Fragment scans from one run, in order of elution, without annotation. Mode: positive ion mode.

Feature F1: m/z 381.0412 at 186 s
top (> 50 %)	363.0306
high (20–50 %)	333.0210
mid (5–20 %)	381.0399; 324.9784; 306.9662

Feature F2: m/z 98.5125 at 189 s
top (> 50 %)	72.9378; 56.9430
mid (5–20 %)	90.9482; 81.0704; 57.9356; 55.9352
low (≤ 5 %)	79.0548; 57.9435

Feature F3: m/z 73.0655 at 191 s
top (> 50 %)	73.0654; 55.9352; 55.0550
mid (5–20 %)	62.9903; 61.0111
low (≤ 5 %)	58.0421; 53.0394

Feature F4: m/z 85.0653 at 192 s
top (> 50 %)	71.9525; 56.9656
low (≤ 5 %)	85.0655; 67.0550; 57.0707

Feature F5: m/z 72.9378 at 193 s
top (> 50 %)	72.9378
high (20–50 %)	55.0551
mid (5–20 %)	55.9352
low (≤ 5 %)	61.0112; 58.0421; 53.0394

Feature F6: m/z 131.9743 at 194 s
top (> 50 %)	90.9038; 72.9378
high (20–50 %)	113.9641; 90.9482
mid (5–20 %)	108.9142
low (≤ 5 %)	131.9745

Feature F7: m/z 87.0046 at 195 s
top (> 50 %)	69.0706
high (20–50 %)	72.9378
mid (5–20 %)	87.0046; 53.0030
low (≤ 5 %)	77.9995; 56.9655

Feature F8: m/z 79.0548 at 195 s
top (> 50 %)	79.0549; 53.0394
high (20–50 %)	63.9985
mid (5–20 %)	77.0391; 67.5106; 61.0114; 58.5054; 56.9656; 51.0238
low (≤ 5 %)	76.5159; 74.9382; 66.6371; 60.9873; 59.6041

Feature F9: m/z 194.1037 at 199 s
top (> 50 %)	194.1036
mid (5–20 %)	188.9253; 170.9145
low (≤ 5 %)	156.9017; 152.0452; 55.0406; 54.9380

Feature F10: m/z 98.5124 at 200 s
top (> 50 %)	72.9378; 56.9430
mid (5–20 %)	90.9482; 81.0705; 57.9356; 55.9352
low (≤ 5 %)	79.0548; 57.9434; 55.0550

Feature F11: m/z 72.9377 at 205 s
top (> 50 %)	72.9378
high (20–50 %)	55.0550
mid (5–20 %)	55.9352
low (≤ 5 %)	62.9905; 61.0111; 58.0421; 53.0393

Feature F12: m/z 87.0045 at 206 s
top (> 50 %)	69.0706
high (20–50 %)	72.9378
mid (5–20 %)	87.0046; 53.0030

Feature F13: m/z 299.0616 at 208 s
top (> 50 %)	299.0619
mid (5–20 %)	281.0504
low (≤ 5 %)	285.0287; 283.0543; 283.0291; 266.9987; 262.1700; 199.7987; 92.0370; 87.0307

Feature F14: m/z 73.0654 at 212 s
top (> 50 %)	73.0654; 55.9352; 55.0550
mid (5–20 %)	62.9904; 61.0112
low (≤ 5 %)	58.0422; 53.0393

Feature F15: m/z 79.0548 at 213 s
top (> 50 %)	79.0548
high (20–50 %)	63.9985; 56.9655; 53.0394
mid (5–20 %)	77.0393; 74.9385; 67.5108; 61.0117; 58.5055; 57.9357; 51.0239
low (≤ 5 %)	70.9747; 69.0670; 66.4831; 65.5661; 62.0193; 58.7241; 55.0187

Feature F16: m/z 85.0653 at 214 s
top (> 50 %)	71.9525; 56.9656
low (≤ 5 %)	85.0654; 67.0549

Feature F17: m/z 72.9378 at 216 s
top (> 50 %)	72.9378
high (20–50 %)	55.0550
mid (5–20 %)	55.9352
low (≤ 5 %)	62.9905; 61.0112; 53.0395

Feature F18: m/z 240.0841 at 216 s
top (> 50 %)	240.0837
high (20–50 %)	148.0368
mid (5–20 %)	210.0873; 208.0579; 101.9190; 83.0110
low (≤ 5 %)	62.9063

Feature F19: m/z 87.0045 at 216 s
top (> 50 %)	72.9378; 69.0706
mid (5–20 %)	87.0046; 77.9994; 53.0031

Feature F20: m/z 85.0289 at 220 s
top (> 50 %)	85.0290; 71.9525; 57.0343; 56.9656
low (≤ 5 %)	67.0549; 57.0706

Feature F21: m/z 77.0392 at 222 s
top (> 50 %)	51.0238
high (20–50 %)	77.0392; 53.0394
mid (5–20 %)	70.9425; 50.0160

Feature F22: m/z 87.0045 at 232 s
top (> 50 %)	72.9378; 69.0706
high (20–50 %)	87.0046
mid (5–20 %)	77.9994; 53.0030
low (≤ 5 %)	74.9983; 55.9352

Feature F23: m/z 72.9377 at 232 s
top (> 50 %)	72.9378
high (20–50 %)	55.0550
mid (5–20 %)	55.9352
low (≤ 5 %)	62.9904; 61.0112; 53.0393

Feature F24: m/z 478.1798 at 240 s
top (> 50 %)	478.1805
high (20–50 %)	358.1377
mid (5–20 %)	275.1010
low (≤ 5 %)	460.1707; 402.4038; 351.1157; 337.2746; 213.9015; 159.9923; 94.0356; 61.9335

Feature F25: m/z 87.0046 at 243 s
top (> 50 %)	72.9378; 69.0706
high (20–50 %)	87.0046
mid (5–20 %)	77.9994; 53.0030
low (≤ 5 %)	67.0551; 58.9618

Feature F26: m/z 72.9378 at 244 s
top (> 50 %)	72.9378
high (20–50 %)	55.0550
mid (5–20 %)	55.9352
low (≤ 5 %)	62.9903; 61.0111; 58.0421; 53.0394

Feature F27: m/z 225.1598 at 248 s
top (> 50 %)	225.1601
low (≤ 5 %)	200.1347; 93.9631

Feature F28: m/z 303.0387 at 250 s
top (> 50 %)	189.0072
high (20–50 %)	207.0178; 170.9964
low (≤ 5 %)	174.9915; 56.9656

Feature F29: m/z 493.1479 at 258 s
top (> 50 %)	292.0477; 274.0371; 256.0266; 202.1075
high (20–50 %)	244.0267
mid (5–20 %)	457.1273; 345.0739; 234.0423; 226.0160; 161.9849
low (≤ 5 %)	363.0842; 216.0316

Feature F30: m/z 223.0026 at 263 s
top (> 50 %)	223.0028
high (20–50 %)	197.0227; 194.9844; 179.0125; 92.0366; 56.9656
mid (5–20 %)	204.9924; 150.9669; 85.0362; 84.9603

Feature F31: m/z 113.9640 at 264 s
top (> 50 %)	72.9378
high (20–50 %)	90.9482
mid (5–20 %)	113.9640

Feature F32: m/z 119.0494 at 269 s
top (> 50 %)	91.0547
high (20–50 %)	119.0494
mid (5–20 %)	59.9310
low (≤ 5 %)	77.9338; 55.0053

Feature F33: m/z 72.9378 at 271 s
top (> 50 %)	72.9378
high (20–50 %)	55.0550
mid (5–20 %)	55.9352
low (≤ 5 %)	62.9903; 61.0111; 53.0393

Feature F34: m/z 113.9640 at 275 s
top (> 50 %)	72.9378
high (20–50 %)	90.9482
mid (5–20 %)	113.9641

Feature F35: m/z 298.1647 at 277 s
top (> 50 %)	298.1650
mid (5–20 %)	284.0311; 282.0526; 242.1376
low (≤ 5 %)	274.8297; 244.0556; 235.0911; 229.8755; 156.1946; 86.0608; 61.0173

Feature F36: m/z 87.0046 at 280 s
top (> 50 %)	72.9378; 69.0706
high (20–50 %)	87.0047
mid (5–20 %)	77.9996; 67.0551; 53.0032
low (≤ 5 %)	55.9353

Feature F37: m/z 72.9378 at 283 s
top (> 50 %)	72.9378
high (20–50 %)	55.0550
mid (5–20 %)	55.9352
low (≤ 5 %)	61.0111; 53.0394; 53.0029

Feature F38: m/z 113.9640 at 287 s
top (> 50 %)	72.9378
high (20–50 %)	90.9482
mid (5–20 %)	113.9641

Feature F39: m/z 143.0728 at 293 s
top (> 50 %)	143.0732
mid (5–20 %)	120.0242; 97.1018; 72.9379; 59.0499
low (≤ 5 %)	125.0956; 115.0552; 114.9651; 92.0375; 83.9305; 83.0863; 71.0497; 56.9432; 55.0551

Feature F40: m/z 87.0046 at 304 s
top (> 50 %)	72.9378; 69.0706
high (20–50 %)	87.0046
mid (5–20 %)	77.9993; 53.0030
low (≤ 5 %)	58.9615; 55.9352

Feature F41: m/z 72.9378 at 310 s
top (> 50 %)	72.9378
high (20–50 %)	55.0551
mid (5–20 %)	55.9352
low (≤ 5 %)	62.9905; 61.0112; 58.0420; 53.0395

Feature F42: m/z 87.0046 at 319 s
top (> 50 %)	72.9379; 69.0706
high (20–50 %)	87.0047
mid (5–20 %)	77.9993; 55.9352; 53.0030
low (≤ 5 %)	59.0500; 58.9616

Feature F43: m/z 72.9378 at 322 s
top (> 50 %)	72.9378
high (20–50 %)	55.0550
mid (5–20 %)	55.9352
low (≤ 5 %)	62.9906; 61.0110; 58.0423

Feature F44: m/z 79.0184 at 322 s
top (> 50 %)	79.0219; 67.5106; 63.9985; 56.9656; 53.0394
high (20–50 %)	76.5158; 58.5054
mid (5–20 %)	77.0395; 74.9383; 61.0114; 57.9357; 53.0031; 51.0239
low (≤ 5 %)	73.9385; 72.9382; 70.0136; 62.9908; 62.0193

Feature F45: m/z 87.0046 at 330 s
top (> 50 %)	72.9378; 69.0706
high (20–50 %)	87.0046
mid (5–20 %)	77.9994; 53.0030
low (≤ 5 %)	55.9352

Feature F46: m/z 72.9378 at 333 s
top (> 50 %)	72.9378
high (20–50 %)	55.0551
mid (5–20 %)	55.9352
low (≤ 5 %)	62.9905; 61.0112; 59.5218

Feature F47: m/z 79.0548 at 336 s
top (> 50 %)	79.0549; 67.5105; 63.9985; 56.9656; 53.0394
high (20–50 %)	58.5053
mid (5–20 %)	77.0391; 76.5157; 74.9381; 61.0115; 57.9356; 51.0238
low (≤ 5 %)	77.2253; 75.6948; 62.0190; 55.0186; 53.0030; 52.1325

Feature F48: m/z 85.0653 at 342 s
top (> 50 %)	71.9525; 56.9656
mid (5–20 %)	85.0653; 55.0550
low (≤ 5 %)	67.0550

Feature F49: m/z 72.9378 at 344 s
top (> 50 %)	72.9378
high (20–50 %)	55.0550
mid (5–20 %)	55.9352
low (≤ 5 %)	63.3683; 62.9904; 61.0113; 58.0420; 55.8227; 53.0393

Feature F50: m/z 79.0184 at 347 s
top (> 50 %)	79.0218; 63.9985; 56.9656; 53.0394
high (20–50 %)	67.5105; 58.5054
mid (5–20 %)	77.0393; 76.5158; 74.9382; 72.9379; 62.0192; 61.0114; 57.9355; 53.0032; 51.0237
low (≤ 5 %)	55.0187

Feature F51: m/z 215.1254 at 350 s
top (> 50 %)	215.1254
mid (5–20 %)	171.8195; 158.9285; 84.9603
low (≤ 5 %)	65.9544; 59.9641

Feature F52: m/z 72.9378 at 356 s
top (> 50 %)	72.9378
high (20–50 %)	55.0550
mid (5–20 %)	55.9352
low (≤ 5 %)	62.9903; 62.1483; 61.0111; 58.0420; 53.0395

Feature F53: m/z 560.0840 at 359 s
top (> 50 %)	416.0416; 326.0102; 258.0436
high (20–50 %)	398.0309; 338.0103; 310.0152; 307.9997; 240.0327; 172.9521; 154.9413
mid (5–20 %)	344.0208; 316.9948; 298.9843; 276.0544; 250.9630; 214.9632; 196.9525; 136.9314

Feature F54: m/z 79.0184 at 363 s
top (> 50 %)	79.0218; 67.5106; 63.9985; 56.9656; 53.0394
high (20–50 %)	76.5159; 61.0114; 58.5053
mid (5–20 %)	77.0393; 74.9381; 72.9378; 62.0193; 57.9356; 53.0030; 51.0237
low (≤ 5 %)	69.4996; 60.8499; 55.0187

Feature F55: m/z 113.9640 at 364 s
top (> 50 %)	72.9378
high (20–50 %)	90.9482
mid (5–20 %)	113.9640

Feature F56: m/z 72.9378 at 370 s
top (> 50 %)	72.9378
high (20–50 %)	55.0551
mid (5–20 %)	61.0112; 55.9352
low (≤ 5 %)	59.5218; 59.0497; 58.0420; 57.5831; 55.2370; 54.9917; 51.5908

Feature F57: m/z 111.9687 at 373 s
top (> 50 %)	70.9425
high (20–50 %)	88.9529; 70.0658
mid (5–20 %)	111.9686
low (≤ 5 %)	98.0076; 89.0026; 84.0812

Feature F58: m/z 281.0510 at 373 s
top (> 50 %)	281.0508
mid (5–20 %)	267.2259; 266.9984; 187.0332; 92.0365; 91.0573; 73.0476; 68.8822

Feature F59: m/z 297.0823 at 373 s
top (> 50 %)	281.0508
high (20–50 %)	283.0303
mid (5–20 %)	92.0371; 73.0476

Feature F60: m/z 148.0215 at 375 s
top (> 50 %)	148.0218
mid (5–20 %)	130.0292; 84.0449
low (≤ 5 %)	130.0501; 104.0500; 102.0554

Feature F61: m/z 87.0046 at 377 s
top (> 50 %)	72.9378; 69.0706
high (20–50 %)	87.0046
mid (5–20 %)	77.9994; 53.0030
low (≤ 5 %)	71.9408; 58.9617; 55.9353

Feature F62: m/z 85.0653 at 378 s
top (> 50 %)	71.9525; 56.9656
low (≤ 5 %)	85.0654; 67.0549; 57.0707

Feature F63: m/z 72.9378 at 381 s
top (> 50 %)	72.9378
high (20–50 %)	55.0550
mid (5–20 %)	61.0112; 55.9352
low (≤ 5 %)	62.9905; 59.5219; 53.0394

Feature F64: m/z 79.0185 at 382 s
top (> 50 %)	79.0218; 67.5106; 63.9985; 56.9656
high (20–50 %)	76.5158; 58.5054; 53.0394
mid (5–20 %)	74.9382; 61.0115; 57.9356; 53.0030
low (≤ 5 %)	77.0393; 72.9377; 62.0193; 51.0237

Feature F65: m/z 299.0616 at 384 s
top (> 50 %)	299.0618
mid (5–20 %)	283.0276; 281.0515; 188.1919; 156.1754; 75.9035

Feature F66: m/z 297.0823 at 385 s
top (> 50 %)	283.0309; 281.0504
high (20–50 %)	73.0475
mid (5–20 %)	265.0180; 206.1724; 190.1616; 94.0379; 77.8980

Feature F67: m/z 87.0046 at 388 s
top (> 50 %)	72.9378; 69.0706
high (20–50 %)	87.0046
mid (5–20 %)	77.9995; 55.9353; 53.0030
low (≤ 5 %)	57.0710

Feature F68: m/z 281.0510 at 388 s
top (> 50 %)	281.0512
mid (5–20 %)	266.9982; 265.0208; 168.7898; 54.9152

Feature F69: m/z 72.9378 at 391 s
top (> 50 %)	72.9378
high (20–50 %)	55.0550
mid (5–20 %)	61.0112; 55.9352
low (≤ 5 %)	67.7309; 62.9904; 53.0394

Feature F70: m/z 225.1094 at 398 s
top (> 50 %)	225.1119
mid (5–20 %)	137.9761
low (≤ 5 %)	164.2043; 111.9845; 99.1066

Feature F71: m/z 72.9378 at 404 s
top (> 50 %)	72.9378
high (20–50 %)	55.0550
mid (5–20 %)	61.0111; 55.9352
low (≤ 5 %)	62.9904; 61.0408; 58.0422

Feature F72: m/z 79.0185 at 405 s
top (> 50 %)	79.0219; 67.5106; 63.9985; 56.9656; 53.0394
high (20–50 %)	76.5158; 58.5054
mid (5–20 %)	77.0392; 74.9384; 61.0114; 57.9356; 55.0186; 53.0029; 51.0238
low (≤ 5 %)	72.9377; 61.0141

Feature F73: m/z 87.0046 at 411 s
top (> 50 %)	72.9378; 69.0706
high (20–50 %)	87.0046
mid (5–20 %)	53.0030
low (≤ 5 %)	77.9994; 55.9352

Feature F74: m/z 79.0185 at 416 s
top (> 50 %)	79.0218; 67.5106; 63.9985; 56.9656; 53.0394
high (20–50 %)	58.5054
mid (5–20 %)	77.0393; 76.5159; 74.9382; 61.0114; 57.9356; 53.0029; 51.0237
low (≤ 5 %)	72.9378; 55.0186

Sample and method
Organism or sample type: Caenorhabditis elegans
MS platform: Q Exactive HF
Preparation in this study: Methanol extraction of lyophilized worm pellets or spent medium; Vanquish UHPLC, Hypersil GOLD C18, water-acetonitrile with 0.1% formic acid; Q Exactive HF, positive mode, MS2 acquisition.
Sample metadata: genotype: glo-1 null mutant; material: worm body (endo-metabolome); method: MS2 acquisition: top5
Dataset: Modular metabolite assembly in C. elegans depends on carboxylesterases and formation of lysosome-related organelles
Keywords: metabolomics, C. elegans, carboxylesterase, biosynthesis, Lysosome related organelles, Gut granules
